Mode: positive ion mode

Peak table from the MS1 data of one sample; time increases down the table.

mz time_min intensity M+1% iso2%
239.054 3.32 7.7e1 - -
897.123 3.32 6.5e1 84 -
351.101 3.32 5.1e1 - -
466.018 3.32 4.4e1 - -
450.069 3.32 3.8e1 - -
870.078 3.32 3.7e1 - -
737.208 3.33 1.4e2 37 25
942.167 3.33 1.3e2 - -
401.098 3.33 8.7e1 - -
131.073 3.33 7.4e1 - -
1265.213 3.33 6.8e1 - -
573.151 3.33 4.8e1 - -
487.016 3.33 4.1e1 - -
467.069 3.34 1.2e2 - -
203.134 3.34 1.1e2 - -
623.175 3.34 1.1e2 - -
368.106 3.34 8.8e1 - -
950.032 3.34 8.0e1 52 57
987.218 3.34 8.0e1 - -
185.126 3.34 6.9e1 - -
753.078 3.34 6.7e1 62 -
996.090 3.34 6.4e1 - -
367.098 3.34 6.0e1 - -
204.127 3.34 4.6e1 - -
1040.122 3.34 4.1e1 - -
1011.157 3.34 3.9e1 - -
138.132 3.34 3.4e1 - -
548.036 3.35 1.6e2 - -
494.115 3.35 1.4e2 - -
532.062 3.35 4.6e1 - -
438.116 3.36 4.1e1 - -
525.107 3.37 3.6e1 - -
354.006 3.42 1.0e2 - -
440.038 3.42 7.2e1 - -
139.042 3.42 7.1e1 - -
225.078 3.42 6.7e1 - -
233.989 3.42 3.8e1 - -
154.992 3.48 3.3e1 - -
457.111 3.49 3.7e1 - -
310.145 3.49 3.4e1 - -
369.118 3.53 4.8e1 - -
186.960 3.53 6.4e1 - -
757.209 3.54 1.1e2 - -
193.053 3.54 5.0e1 - -
758.201 3.54 4.9e1 - -
128.957 3.64 6.1e1 - -
130.011 3.64 5.7e1 - -
369.120 3.67 6.9e1 - -
110.020 3.70 3.3e1 - -
186.962 3.70 7.1e1 - -
440.147 3.73 1.4e2 30 -
422.140 3.73 8.6e1 - -
744.224 3.73 5.5e1 - -
794.132 3.73 3.6e1 - -
364.126 3.74 1.6e2 - -
369.098 3.74 5.6e1 - -
385.053 3.74 5.5e1 - -
400.012 3.74 5.3e1 - -
154.989 3.77 3.9e1 - -
398.185 3.81 1.3e2 - -
487.053 3.81 1.6e2 - -
673.123 3.81 1.4e2 - -
409.108 3.81 1.3e2 - -
1059.233 3.81 1.0e2 - -
174.972 3.81 6.1e1 - -
409.115 3.82 1.6e2 - -
175.042 3.82 1.3e2 22 -
549.179 3.82 1.3e2 - -
378.025 3.82 1.1e2 - -
414.083 3.82 1.0e2 - -
792.239 3.82 9.8e1 - -
233.090 3.82 6.0e1 - -
349.074 3.82 5.3e1 - -
145.053 3.82 4.7e1 - -
531.166 3.82 4.4e1 - -
573.137 3.82 3.6e1 - -
739.202 3.82 3.3e1 - -
921.104 3.84 1.1e2 - -
382.100 3.85 7.0e1 - -
385.119 3.85 5.1e1 - -
398.117 3.85 4.9e1 - -
452.031 3.86 1.0e2 38 -
383.125 3.86 8.1e1 - -
878.183 3.86 7.1e1 - -
177.080 3.86 5.5e1 - -
431.111 3.86 5.2e1 - -
269.060 3.86 4.6e1 - -
415.122 3.86 5.0e1 - -
424.123 3.89 1.5e2 - -
355.180 3.91 7.7e1 - -
102.016 3.94 4.8e1 - -
425.086 3.96 1.2e2 - -
741.209 3.96 8.8e1 32 -
224.073 3.96 6.0e1 - -
811.127 3.97 1.4e2 - -
810.120 3.97 1.4e2 - -
418.170 3.97 1.1e2 - -
411.085 3.97 9.0e1 - -
386.124 3.97 6.8e1 33 -
432.189 3.97 6.3e1 - -
595.160 3.97 6.2e1 - -
664.086 3.97 6.0e1 - -
338.009 3.98 5.6e1 - -
333.040 3.98 3.4e1 - -
154.993 3.99 3.6e1 - -
440.110 4.01 1.1e2 - -
191.038 4.01 8.9e1 - -
387.201 4.01 8.6e1 - -
225.150 4.01 7.2e1 - -
149.099 4.01 4.9e1 - -
163.116 4.01 3.8e1 - -
128.956 4.04 7.2e1 - -
787.211 4.04 5.7e1 - -
186.962 4.08 7.7e1 - -
424.011 4.14 3.8e1 - -
354.119 4.15 7.7e1 - -
207.069 4.15 7.3e1 - -
698.626 4.15 3.7e1 - -
339.108 4.15 3.4e1 - -
353.169 4.18 6.1e1 - -
326.058 4.18 4.1e1 - -
476.309 4.22 4.4e1 - -
487.026 4.25 3.6e1 - -
162.057 4.25 1.2e2 - -
141.964 4.25 7.5e1 - -
417.075 4.26 7.8e1 - -
231.054 4.27 8.8e1 - -
127.041 4.27 7.1e1 - -
345.121 4.27 5.1e1 - -
376.047 4.27 4.9e1 - -
361.089 4.27 4.1e1 - -
625.174 4.32 1.1e2 - -
235.624 4.34 1.4e2 - -
741.212 4.35 7.6e1 43 -
186.961 4.37 7.6e1 - -
130.011 4.38 6.5e1 - -
520.325 4.39 3.6e1 - -
443.294 4.41 1.1e2 - -
512.203 4.41 6.3e1 - -
402.123 4.43 9.9e1 - -
421.013 4.43 8.0e1 - -
537.991 4.43 4.1e1 - -
426.083 4.43 3.6e1 - -
398.116 4.43 3.3e1 - -
130.068 4.44 1.3e2 11 -
118.035 4.44 9.1e1 - -
421.021 4.44 8.4e1 - -
535.993 4.44 8.3e1 - -
558.193 4.44 5.5e1 - -
877.182 4.44 4.7e1 - -
479.078 4.44 4.5e1 - -
532.993 4.44 3.7e1 35 -
205.046 4.45 8.5e1 - -
321.109 4.46 9.7e1 22 -
741.216 4.52 3.8e1 - -
182.976 4.52 3.6e1 - -
165.132 4.54 7.7e1 - -
411.159 4.54 3.8e1 - -
440.111 4.55 1.6e2 - -
225.152 4.55 1.5e2 16 -
321.108 4.55 1.1e2 - -
189.131 4.55 5.3e1 - -
827.302 4.55 4.7e1 - -
632.079 4.59 1.2e2 - -
674.107 4.59 6.9e1 47 -
1064.162 4.59 4.5e1 - -
528.057 4.60 1.2e2 - -
1211.227 4.60 4.1e1 - -
111.986 4.63 3.4e1 - -
207.141 4.63 3.4e1 - -
503.189 4.64 1.3e2 27 -
110.020 4.64 3.6e1 - -
154.992 4.65 3.7e1 - -
182.978 4.67 4.1e1 - -
540.242 4.68 4.7e1 - -
219.105 4.68 1.2e2 - -
540.234 4.68 6.0e1 - -
783.300 4.70 7.7e1 61 -
512.203 4.70 5.0e1 - -
374.148 4.72 8.8e1 28 -
237.117 4.74 8.3e1 16 -
143.042 4.74 3.6e1 - -
186.960 4.74 7.9e1 - -
128.954 4.74 7.4e1 - -
436.181 4.78 1.0e2 - -
355.119 4.78 5.7e1 - -
343.119 4.78 4.0e1 - -
441.134 4.79 1.5e2 - -
155.073 4.79 4.8e1 - -
450.194 4.79 4.8e1 - -
325.111 4.79 4.0e1 - -
188.116 4.79 3.4e1 - -
102.019 4.81 4.9e1 - -
111.987 4.84 3.8e1 - -
350.010 4.86 1.3e2 - -
351.017 4.86 8.2e1 - -
373.081 4.86 7.0e1 - -
435.028 4.86 6.5e1 - -
720.113 4.86 5.6e1 - -
367.021 4.86 5.1e1 - -
757.155 4.86 4.9e1 - -
372.129 4.86 4.2e1 - -
700.151 4.87 1.3e2 - -
379.044 4.87 1.3e2 - -
513.090 4.87 1.2e2 34 -
1059.127 4.87 1.2e2 67 36
1038.259 4.87 9.1e1 - -
739.074 4.87 8.2e1 - -
531.111 4.87 8.1e1 - -
545.123 4.87 8.0e1 34 -
355.066 4.87 6.9e1 - -
695.136 4.87 6.8e1 - -
700.626 4.87 5.9e1 - -
664.125 4.87 4.6e1 - -
1070.154 4.87 4.2e1 - -
740.087 4.87 3.4e1 - -
719.100 4.88 1.3e2 - -
1414.216 4.88 1.2e2 - -
987.186 4.88 1.2e2 45 -
1073.144 4.88 1.1e2 - -
207.294 4.88 1.0e2 - -
619.064 4.88 9.4e1 - -
413.012 4.88 8.2e1 - -
412.007 4.88 7.9e1 - -
331.117 4.88 7.8e1 - -
665.132 4.88 7.2e1 - -
663.112 4.88 7.0e1 - -
733.081 4.88 7.0e1 - -
226.086 4.88 6.4e1 - -
589.106 4.88 5.3e1 36 -
634.107 4.88 4.9e1 - -
437.036 4.88 4.5e1 - -
438.032 4.88 4.3e1 - -
440.014 4.88 4.0e1 - -
317.108 4.88 3.6e1 - -
870.148 4.88 3.6e1 - -
1401.207 4.88 3.4e1 - -
683.151 4.88 3.4e1 - -
339.072 4.89 1.0e2 - -
383.112 4.89 1.0e2 - -
373.074 4.89 7.5e1 - -
229.979 4.89 7.0e1 - -
331.123 4.89 6.0e1 - -
650.132 4.89 5.9e1 - -
357.078 4.89 5.4e1 - -
369.099 4.89 5.0e1 - -
815.132 4.90 5.8e1 - -
721.246 4.90 5.5e1 - -
812.140 4.90 4.2e1 - -
147.047 4.90 4.1e1 - -
366.049 4.90 3.6e1 - -
825.313 4.90 3.6e1 - -
450.195 4.91 1.5e2 - -
469.179 4.91 1.1e2 - -
179.072 4.91 6.4e1 - -
186.964 4.92 7.2e1 - -
365.046 4.95 1.4e2 - -
394.003 4.95 6.8e1 - -
649.127 4.95 6.3e1 - -
251.190 4.95 5.1e1 - -
679.147 4.95 5.0e1 - -
698.182 4.96 1.6e2 - -
737.079 4.96 1.4e2 - -
1075.145 4.96 1.1e2 51 -
363.066 4.96 1.0e2 19 -
1046.188 4.96 5.1e1 - -
182.980 4.96 4.0e1 - -
363.070 4.96 1.1e2 18 -
372.129 4.96 7.7e1 - -
529.024 4.96 4.2e1 - -
326.062 4.96 4.1e1 - -
1181.276 5.02 4.5e1 84 -
191.035 5.06 7.0e1 - -
182.194 5.07 1.0e2 - -
559.197 5.11 6.9e1 - -
335.063 5.12 6.4e1 - -
541.189 5.12 4.6e1 - -
437.064 5.18 7.1e1 - -
325.107 5.18 3.9e1 - -
222.102 5.19 1.3e2 - -
384.149 5.19 7.5e1 - -
400.145 5.19 5.8e1 24 -
518.024 5.19 5.7e1 - -
154.996 5.19 4.6e1 - -
124.113 5.19 3.8e1 - -
188.115 5.20 7.3e1 - -
807.248 5.23 4.7e1 - -
472.162 5.26 5.9e1 - -
783.301 5.29 5.3e1 - -
487.119 5.30 3.8e1 - -
799.300 5.31 5.5e1 - -
237.117 5.32 6.4e1 - -
154.994 5.33 4.7e1 - -
839.318 5.34 7.4e1 - -
182.978 5.34 4.6e1 - -
840.337 5.34 4.0e1 - -
823.327 5.35 3.7e1 - -
111.987 5.35 3.5e1 - -
154.990 5.37 4.9e1 - -
440.084 5.39 3.4e1 - -
502.168 5.40 1.3e2 33 -
592.167 5.41 3.3e1 - -
576.176 5.42 6.1e1 55 -
192.067 5.44 5.7e1 - -
130.011 5.48 7.1e1 - -
186.961 5.51 9.3e1 - -
154.992 5.63 4.1e1 - -
442.085 5.67 3.8e1 - -
182.978 5.68 4.3e1 - -
207.162 5.71 4.5e1 - -
809.312 5.75 1.6e2 52 -
592.175 5.75 5.0e1 - -
351.106 5.75 3.4e1 - -
309.230 5.76 4.1e1 - -
154.992 5.81 4.7e1 - -
138.131 5.89 1.5e2 13 -
422.124 5.89 1.2e2 24 -
218.107 5.89 1.1e2 - -
434.071 5.89 7.3e1 - -
478.124 5.89 4.2e1 - -
536.040 5.89 4.0e1 - -
414.161 5.90 1.1e2 - -
434.078 5.90 6.6e1 30 -
535.047 5.90 3.3e1 - -
534.037 5.91 1.1e2 - -
875.271 5.91 8.1e1 56 -
516.065 5.91 4.1e1 - -
202.130 5.92 1.4e2 - -
252.112 5.92 1.3e2 - -
454.084 5.92 3.8e1 - -
474.154 5.93 5.2e1 16 -
325.108 6.01 4.7e1 30 -
143.044 6.01 3.8e1 - -
154.994 6.02 3.9e1 - -
663.258 6.11 5.1e1 - -
543.207 6.12 4.3e1 - -
186.961 6.25 1.0e2 - -
169.983 6.27 3.6e1 - -
154.994 6.31 5.0e1 - -
526.189 6.33 3.4e1 - -
525.192 6.34 1.2e2 - -
596.119 6.34 6.1e1 62 -
191.147 6.34 5.6e1 - -
596.111 6.35 5.6e1 - -
102.016 6.38 6.1e1 - -
110.021 6.39 4.3e1 - -
111.986 6.39 4.1e1 - -
154.990 6.42 6.4e1 - -
182.981 6.43 4.1e1 - -
154.994 6.52 5.7e1 - -
128.955 6.58 9.4e1 - -
154.989 6.60 4.9e1 - -
111.987 6.62 3.5e1 - -
186.961 6.64 1.1e2 - -
128.954 6.65 9.4e1 - -
169.980 6.66 3.7e1 - -
647.259 6.68 3.6e1 - -
102.016 6.70 6.4e1 - -
154.994 6.71 5.0e1 - -
182.978 6.71 3.9e1 - -
159.970 6.74 3.9e1 - -
141.963 6.77 9.1e1 - -
154.992 6.80 5.5e1 - -
111.985 6.85 4.1e1 - -
154.991 7.07 6.0e1 - -
111.984 7.07 4.3e1 - -
159.971 7.08 3.3e1 - -
182.981 7.09 4.7e1 - -
102.020 7.11 5.0e1 - -
171.996 7.16 3.6e1 - -
182.981 7.19 4.8e1 - -
186.959 7.26 1.1e2 - -
102.017 7.29 5.2e1 - -
226.181 7.30 4.9e1 - -
111.984 7.32 4.8e1 - -
154.995 7.39 4.8e1 - -
169.981 7.39 3.6e1 - -
154.991 7.45 6.0e1 - -
111.986 7.51 4.3e1 - -
169.982 7.51 3.4e1 - -
159.970 7.53 4.2e1 - -
154.994 7.54 4.9e1 - -
186.961 7.56 1.2e2 - -
102.016 7.61 5.4e1 - -
182.980 7.61 4.7e1 - -
158.006 7.63 1.2e2 - -
154.988 7.64 5.2e1 - -
171.995 7.68 3.7e1 - -
154.993 7.71 6.1e1 - -
182.988 7.71 4.5e1 - -
171.999 7.75 3.4e1 - -
182.979 7.76 5.2e1 - -
169.982 7.79 4.5e1 - -
154.991 7.87 6.0e1 - -
141.964 7.88 7.9e1 - -
128.955 7.93 1.0e2 - -
159.970 7.95 4.2e1 - -
130.970 8.00 1.3e2 - -
182.985 8.02 5.2e1 - -
154.993 8.03 4.9e1 - -
